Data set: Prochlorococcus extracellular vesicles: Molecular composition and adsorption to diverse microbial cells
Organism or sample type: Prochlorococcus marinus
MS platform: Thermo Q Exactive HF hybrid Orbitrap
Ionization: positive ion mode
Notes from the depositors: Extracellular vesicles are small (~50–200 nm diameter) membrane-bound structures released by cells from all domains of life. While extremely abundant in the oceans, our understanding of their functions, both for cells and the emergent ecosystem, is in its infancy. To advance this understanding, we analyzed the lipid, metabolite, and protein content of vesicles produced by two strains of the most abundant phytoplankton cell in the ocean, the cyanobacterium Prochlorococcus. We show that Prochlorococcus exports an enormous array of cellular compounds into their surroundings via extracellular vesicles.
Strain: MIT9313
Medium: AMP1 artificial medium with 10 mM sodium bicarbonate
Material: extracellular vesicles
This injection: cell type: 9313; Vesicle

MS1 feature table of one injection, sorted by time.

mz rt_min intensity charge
318.191 2.65 1.1e5 -
152.071 2.65 9.1e4 -
166.086 2.65 8.2e4 -
227.175 2.65 8.2e4 -
180.102 2.65 7.3e4 -
156.102 2.65 6.1e4 -
124.112 2.65 6.1e4 -
172.097 2.65 5.4e4 -
98.097 2.65 5.2e4 -
406.203 2.65 4.9e4 -
240.171 2.65 4.8e4 -
232.154 2.65 4.6e4 -
159.113 2.65 4.6e4 -
152.107 2.65 4.2e4 -
168.113 2.67 4.1e5 -
272.295 2.67 2.3e5 1
189.052 2.67 1.2e5 -
169.097 2.67 1.1e5 -
276.144 2.67 9.8e4 -
196.145 2.67 9.6e4 -
390.348 2.67 9.0e4 -
210.111 2.67 8.9e4 -
319.137 2.67 7.5e4 -
134.118 2.67 6.8e4 -
263.248 2.67 5.9e4 -
138.055 2.67 5.8e4 -
183.113 2.67 5.2e4 -
227.139 2.67 5.1e4 -
165.139 2.67 5.0e4 -
115.123 2.67 4.9e4 -
198.124 2.67 4.4e4 -
137.984 2.67 4.1e4 -
180.044 2.68 2.5e5 -
565.325 2.68 2.1e5 -
407.375 2.68 1.1e5 -
183.975 2.68 7.8e4 -
143.114 2.68 7.7e4 -
155.129 2.68 7.6e4 -
103.098 2.68 6.0e4 -
161.999 2.68 5.1e4 -
84.058 2.68 4.8e4 -
184.108 2.68 4.6e4 -
164.930 2.70 1.7e5 -
124.041 2.70 8.4e4 -
151.035 2.70 7.0e4 -
239.223 2.70 5.2e4 -
97.992 2.70 4.4e4 -
259.255 2.70 4.3e4 -
186.944 2.72 1.1e5 -
270.155 2.72 1.1e5 -
275.110 2.72 8.7e4 -
122.007 2.72 8.5e4 -
181.014 2.72 5.3e4 -
192.062 2.72 4.4e4 -
112.062 2.72 4.2e4 -
127.073 2.72 3.8e4 -
253.128 2.73 1.4e5 -
173.128 2.73 5.5e4 -
185.092 2.73 4.1e4 -
127.062 2.75 2.7e5 -
165.114 2.75 9.5e4 -
163.033 2.75 7.8e4 -
120.973 2.75 5.2e4 -
167.080 2.75 3.9e4 -
292.908 2.75 3.9e4 -
190.144 2.77 2.6e5 -
142.948 2.77 1.1e5 -
94.546 2.77 4.4e4 -
532.203 2.77 4.2e4 -
123.075 2.77 4.2e4 -
247.167 2.77 4.1e4 -
226.936 2.78 5.9e4 -
186.912 2.78 5.6e4 -
147.080 2.78 4.3e4 -
95.044 2.80 4.9e4 -
207.186 2.81 4.6e4 -
150.128 2.81 3.9e4 -
208.181 2.83 5.6e4 -
273.167 2.83 4.3e4 -
296.052 2.86 4.9e4 -
131.082 2.86 3.7e4 -
102.034 2.90 4.7e4 -
354.036 2.93 4.0e4 -
240.179 2.94 2.7e5 -
588.457 2.94 6.2e4 -
141.201 2.94 4.0e4 -
362.023 2.94 3.8e4 -
124.043 2.96 5.2e4 -
244.002 2.96 4.2e4 -
202.975 2.96 4.1e4 -
236.128 2.96 4.1e4 -
120.091 2.96 3.8e4 -
106.032 2.97 7.3e4 -
341.037 3.07 5.2e4 -
142.119 3.12 1.7e5 -
124.041 3.12 5.1e4 -
86.097 3.15 4.6e4 -
404.032 3.15 4.3e4 -
188.958 3.18 4.9e4 -
610.185 3.20 2.4e5 1
199.181 3.20 1.4e5 -
92.037 3.20 1.2e5 -
187.127 3.20 8.0e4 -
186.185 3.20 5.7e4 -
684.203 3.20 4.6e4 -
101.116 3.22 4.9e4 -
405.200 3.23 1.9e5 -
91.030 3.23 4.8e4 -
199.119 3.23 4.4e4 -
124.041 3.23 4.0e4 -
178.098 3.23 3.9e4 -
188.093 3.25 1.1e5 -
220.119 3.25 5.1e4 -
231.084 3.25 4.7e4 -
182.092 3.25 4.3e4 -
194.104 3.25 4.0e4 -
202.975 3.27 4.6e4 -
249.185 3.27 4.1e4 -
124.041 3.28 5.5e4 -
91.051 3.30 4.8e4 -
123.075 3.30 4.0e4 -
208.154 3.31 4.3e5 1
107.061 3.31 3.9e4 -
244.002 3.33 4.7e4 -
115.051 3.33 4.5e4 -
216.086 3.35 3.9e4 -
365.207 3.35 3.8e4 -
432.280 3.39 4.2e4 -
124.041 3.41 4.7e4 -
218.175 3.43 6.1e4 -
167.079 3.43 4.6e4 -
111.075 3.43 3.7e4 -
724.506 3.44 4.0e4 -
148.097 3.52 2.8e5 -
340.020 3.54 4.0e4 -
314.181 3.57 3.7e4 -
94.930 3.59 5.3e4 -
206.139 3.59 4.6e4 -
96.922 3.59 4.3e4 -
180.138 3.62 4.1e4 -
244.002 3.63 4.9e4 -
202.975 3.65 4.3e4 -
124.041 3.67 4.8e4 -
209.201 3.67 4.0e4 -
143.154 3.68 1.2e5 -
313.044 3.70 3.9e4 -
121.040 3.71 9.8e4 -
156.102 3.76 4.2e4 -
124.041 3.79 5.4e4 -
266.007 3.79 4.8e4 -
293.018 3.84 3.7e4 -
150.112 3.89 1.6e5 -
275.110 3.92 4.5e4 -
181.134 3.92 3.9e4 -
270.155 3.94 7.0e4 -
253.128 3.96 7.2e4 -
124.041 3.99 5.2e4 -
162.112 4.02 1.0e5 -
123.079 4.04 3.9e4 -
124.041 4.15 4.9e4 -
127.062 4.17 3.4e5 -
107.061 4.20 4.0e4 -
192.944 4.21 7.4e4 -
300.192 4.21 4.6e4 -
277.922 4.21 4.4e4 -
319.055 4.23 1.8e5 -
209.052 4.23 1.0e5 -
404.032 4.23 9.2e4 -
272.199 4.23 5.4e4 -
199.119 4.23 4.3e4 -
123.075 4.23 4.2e4 -
106.065 4.23 4.1e4 -
489.010 4.23 4.1e4 -
120.056 4.23 4.0e4 -
169.134 4.23 4.0e4 -
264.159 4.23 4.0e4 -
154.061 4.23 3.7e4 -
530.143 4.25 3.7e4 -
273.207 4.26 5.9e4 -
124.041 4.26 4.9e4 -
339.345 4.28 6.9e4 -
454.103 4.28 3.7e4 -
272.295 4.31 2.3e5 1
199.157 4.31 1.1e5 -
259.191 4.31 6.9e4 -
371.363 4.31 5.2e4 -
263.248 4.31 5.2e4 -
123.941 4.31 4.5e4 -
130.159 4.33 3.5e5 -
407.374 4.33 1.2e5 -
200.165 4.33 6.2e4 -
123.055 4.33 5.4e4 -
239.223 4.33 4.8e4 -
211.119 4.33 4.2e4 -
172.153 4.33 3.8e4 -
238.167 4.34 1.1e5 -
390.348 4.34 8.0e4 -
189.114 4.34 4.1e4 -
420.332 4.34 4.1e4 -
186.222 4.36 1.8e5 -
288.944 4.36 1.2e5 -
181.127 4.36 9.2e4 -
251.212 4.36 8.9e4 -
164.101 4.36 4.3e4 -
236.128 4.36 4.3e4 -
266.173 4.36 4.2e4 -
204.124 4.36 4.0e4 -
306.181 4.36 3.7e4 -
142.119 4.37 1.7e5 -
241.227 4.37 1.3e5 -
315.301 4.37 8.0e4 -
238.191 4.37 4.8e4 -
138.092 4.37 4.7e4 -
197.128 4.37 4.1e4 -
98.097 4.37 3.9e4 -
172.133 4.37 3.7e4 -
237.196 4.39 4.0e4 -
184.170 4.39 4.0e4 -
200.237 4.39 3.8e4 -
425.287 4.39 3.8e4 -
229.191 4.41 2.6e5 -
124.041 4.41 5.4e4 -
84.081 4.42 3.8e4 -
194.128 4.44 4.0e4 -
231.084 4.45 8.1e4 -
209.102 4.50 9.8e4 -
351.952 4.52 5.7e4 -
205.108 4.52 4.7e4 -
192.123 4.52 4.6e4 -
107.050 4.52 4.1e4 -
218.103 4.52 3.7e4 -
89.080 4.53 5.2e4 -
117.103 4.58 1.1e5 -
142.119 4.61 1.6e5 -
223.977 4.61 1.0e5 -
294.952 4.61 6.7e4 -
408.368 4.63 6.4e4 -
182.190 4.68 3.7e4 -
181.102 4.69 4.6e4 -
326.900 4.69 4.4e4 -
127.073 4.69 4.1e4 -
113.060 4.69 3.9e4 -
209.165 4.71 5.6e4 -
202.975 4.71 3.8e4 -
392.292 4.73 6.0e4 -
332.186 4.73 5.5e4 -
190.957 4.73 4.6e4 -
96.922 4.73 3.9e4 -
159.113 4.74 4.4e4 -
482.405 4.77 5.2e4 -
124.041 4.77 5.0e4 -
196.108 4.77 4.0e4 -
496.421 4.79 4.2e4 -
91.030 4.81 4.3e4 -
283.166 4.82 1.9e5 -
438.379 4.82 1.0e5 -
310.926 4.82 5.9e4 -
365.136 4.82 4.9e4 -
213.094 4.82 4.4e4 -
247.180 4.82 4.3e4 -
264.145 4.82 3.7e4 -
85.051 4.84 4.0e4 -
124.041 4.86 5.4e4 -
377.004 4.90 8.2e4 -
104.107 4.92 5.6e4 -
172.206 4.92 5.0e4 -
198.124 4.92 4.1e4 -
322.295 4.95 3.9e4 -
724.507 4.97 3.7e4 -
355.934 4.98 1.3e5 -
394.353 4.98 1.1e5 -
120.102 4.98 9.6e4 -
232.154 4.98 6.6e4 -
232.119 4.98 4.2e4 -
353.936 5.00 2.9e5 -
258.170 5.00 2.2e5 1
452.147 5.01 1.8e5 -
494.043 5.01 5.0e4 -
492.324 5.01 4.8e4 -
165.102 5.01 3.8e4 -
555.318 5.03 6.0e4 -
124.041 5.03 5.3e4 -
112.062 5.05 1.5e5 -
236.128 5.05 4.1e4 -
352.201 5.06 5.5e4 -
449.147 5.09 2.1e5 -
452.395 5.09 7.4e4 -
392.098 5.09 7.4e4 -
180.138 5.09 6.0e4 -
283.668 5.09 5.1e4 -
457.350 5.09 5.0e4 -
199.119 5.09 3.7e4 -
181.170 5.11 3.3e5 1
531.201 5.11 3.1e5 1
143.120 5.11 1.4e5 -
405.135 5.11 1.3e5 -
237.233 5.11 8.1e4 -
195.186 5.11 7.0e4 -
273.167 5.11 6.1e4 -
168.102 5.11 5.4e4 -
443.334 5.11 4.9e4 -
207.124 5.11 4.2e4 -
196.108 5.11 3.8e4 -
425.287 5.11 3.7e4 -
382.150 5.13 5.5e4 -
123.079 5.13 4.4e4 -
354.036 5.13 4.4e4 -
124.041 5.17 5.9e4 -
244.002 5.17 4.3e4 -
530.143 5.19 4.2e4 -
124.041 5.22 4.8e4 -
216.160 5.30 6.3e4 -
142.123 5.37 6.4e4 -
124.041 5.39 4.7e4 -
181.134 5.50 3.8e4 -
124.041 5.52 4.5e4 -
96.922 5.58 4.6e4 -
202.975 5.58 3.8e4 -
506.040 5.63 4.5e4 -
415.104 5.63 3.8e4 -
124.043 5.65 4.3e4 -
399.308 5.68 5.6e4 -
213.196 5.73 8.6e4 -
112.062 5.81 7.9e4 -
124.041 5.81 5.3e4 -
106.066 5.81 4.7e4 -
120.081 5.83 4.2e4 -
101.116 5.83 3.7e4 -
86.097 5.84 4.2e4 -
182.190 5.86 5.5e4 -
399.251 5.86 4.9e4 -
141.547 5.88 4.6e4 -
216.124 5.92 4.4e4 -
158.118 5.94 6.5e4 -
127.125 5.94 4.6e4 -
304.285 5.94 4.5e4 -
381.110 5.94 3.7e4 -
223.180 5.96 7.1e4 -
123.075 5.96 4.5e4 -
107.061 5.96 4.4e4 -
189.114 5.96 3.9e4 -
150.091 5.96 3.7e4 -
150.128 5.97 4.0e4 -
174.137 6.00 3.2e5 -
215.125 6.00 5.5e4 -
178.098 6.00 4.1e4 -
305.157 6.00 3.9e4 -
179.064 6.00 3.8e4 -
812.554 6.04 3.7e4 -
128.131 6.05 1.7e5 -
98.097 6.07 1.7e5 -
383.218 6.08 3.7e4 -
172.976 6.10 7.4e4 -
124.041 6.10 5.9e4 -
267.226 6.12 7.0e4 -
194.104 6.12 3.9e4 -
227.139 6.12 3.8e4 -
274.910 6.13 1.1e5 -
406.343 6.13 7.9e4 -
352.321 6.13 5.7e4 -
340.882 6.13 5.1e4 -
279.019 6.13 4.4e4 -
494.042 6.13 3.7e4 -
680.480 6.15 4.3e4 -
133.076 6.15 4.3e4 -
244.001 6.21 4.4e4 -
245.201 6.23 1.2e5 -
199.108 6.23 5.9e4 -
350.327 6.24 5.4e4 -
175.108 6.24 4.8e4 -
88.051 6.26 3.5e5 -
124.041 6.26 4.8e4 -
140.057 6.26 3.8e4 -
133.105 6.28 2.8e5 -
166.086 6.28 3.8e4 -
195.149 6.29 4.9e4 -
197.129 6.29 4.7e4 -
123.941 6.29 4.4e4 -
230.194 6.29 3.9e4 -
210.160 6.31 9.9e4 -
96.922 6.31 5.7e4 -
167.079 6.31 4.7e4 -
115.123 6.31 3.9e4 -
94.930 6.32 4.8e4 -
185.165 6.37 3.0e5 1
415.212 6.37 7.2e4 -
432.238 6.37 5.5e4 -
238.119 6.37 5.0e4 -
432.281 6.37 4.6e4 -
198.149 6.37 4.5e4 -
532.203 6.37 4.5e4 -
238.191 6.39 4.8e4 -
452.147 6.40 1.4e5 -
555.318 6.40 5.5e4 -
172.097 6.40 3.8e4 -
113.060 6.42 4.0e4 -
141.202 6.44 4.5e4 -
167.118 6.44 4.4e4 -
306.181 6.45 4.2e4 -
266.173 6.47 4.6e4 -
